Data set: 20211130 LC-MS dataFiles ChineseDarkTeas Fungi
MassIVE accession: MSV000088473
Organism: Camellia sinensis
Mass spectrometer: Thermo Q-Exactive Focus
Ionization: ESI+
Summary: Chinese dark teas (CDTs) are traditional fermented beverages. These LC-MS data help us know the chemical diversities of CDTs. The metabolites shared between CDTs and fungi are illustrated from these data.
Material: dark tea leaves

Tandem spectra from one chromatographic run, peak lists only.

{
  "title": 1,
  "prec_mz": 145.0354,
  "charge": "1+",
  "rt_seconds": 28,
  "peak_list": [[55.055,1],[60.987,3],[72.081,2],[78.997,7],[80.993,4],[97.008,14],[99.004,6],[100.112,15],[104.009,5],[121.967,1],[122.020,100]]
}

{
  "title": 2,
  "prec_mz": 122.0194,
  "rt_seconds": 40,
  "peak_list": [[60.987,4],[78.997,9],[80.993,5],[97.008,25],[99.003,14],[104.009,3],[122.020,100]]
}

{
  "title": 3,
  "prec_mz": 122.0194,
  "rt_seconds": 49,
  "peak_list": [[60.987,4],[62.983,1],[78.997,9],[80.993,4],[97.008,24],[99.003,12],[104.009,5],[122.019,100]]
}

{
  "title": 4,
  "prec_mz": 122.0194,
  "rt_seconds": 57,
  "peak_list": [[60.987,4],[78.997,9],[80.993,4],[97.008,27],[99.003,14],[104.009,4],[120.024,1],[122.020,100]]
}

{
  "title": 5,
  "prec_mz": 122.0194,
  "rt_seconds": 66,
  "peak_list": [[60.987,3],[78.997,9],[80.993,3],[97.008,30],[99.003,14],[104.009,4],[122.019,100]]
}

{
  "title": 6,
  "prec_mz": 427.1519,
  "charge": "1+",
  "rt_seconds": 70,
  "peak_list": [[191.077,100],[225.228,4],[285.136,4],[313.191,5],[331.852,4],[359.166,75],[427.152,74]]
}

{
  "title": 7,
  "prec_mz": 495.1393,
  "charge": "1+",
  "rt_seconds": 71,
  "peak_list": [[52.006,6],[87.894,6],[90.026,8],[191.077,75],[222.773,7],[351.212,7],[359.165,50],[398.076,7],[427.152,100]]
}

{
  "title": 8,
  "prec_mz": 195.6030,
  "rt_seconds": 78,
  "peak_list": [[60.416,5],[60.798,5],[68.704,5],[73.314,6],[74.840,6],[82.065,50],[83.505,5],[128.071,100]]
}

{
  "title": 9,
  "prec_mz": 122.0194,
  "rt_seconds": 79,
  "peak_list": [[60.987,11],[78.997,12],[80.993,5],[97.008,15],[99.004,11],[104.003,1],[104.009,8],[105.037,1],[122.020,100]]
}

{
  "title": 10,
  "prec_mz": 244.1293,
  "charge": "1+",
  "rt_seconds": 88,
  "peak_list": [[63.938,1],[70.065,100],[75.067,2],[84.045,10],[101.072,2],[130.050,8],[147.077,26],[155.081,2],[185.093,3],[227.103,9],[244.128,68]]
}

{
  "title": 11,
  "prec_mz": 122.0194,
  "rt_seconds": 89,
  "peak_list": [[60.987,8],[78.997,13],[80.993,3],[97.008,16],[99.003,10],[104.009,8],[122.020,100]]
}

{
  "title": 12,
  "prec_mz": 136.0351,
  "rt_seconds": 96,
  "peak_list": [[60.987,7],[78.997,10],[80.993,9],[97.008,10],[99.003,16],[104.009,12],[107.107,1],[111.023,5],[113.019,38],[122.020,100],[136.035,26]]
}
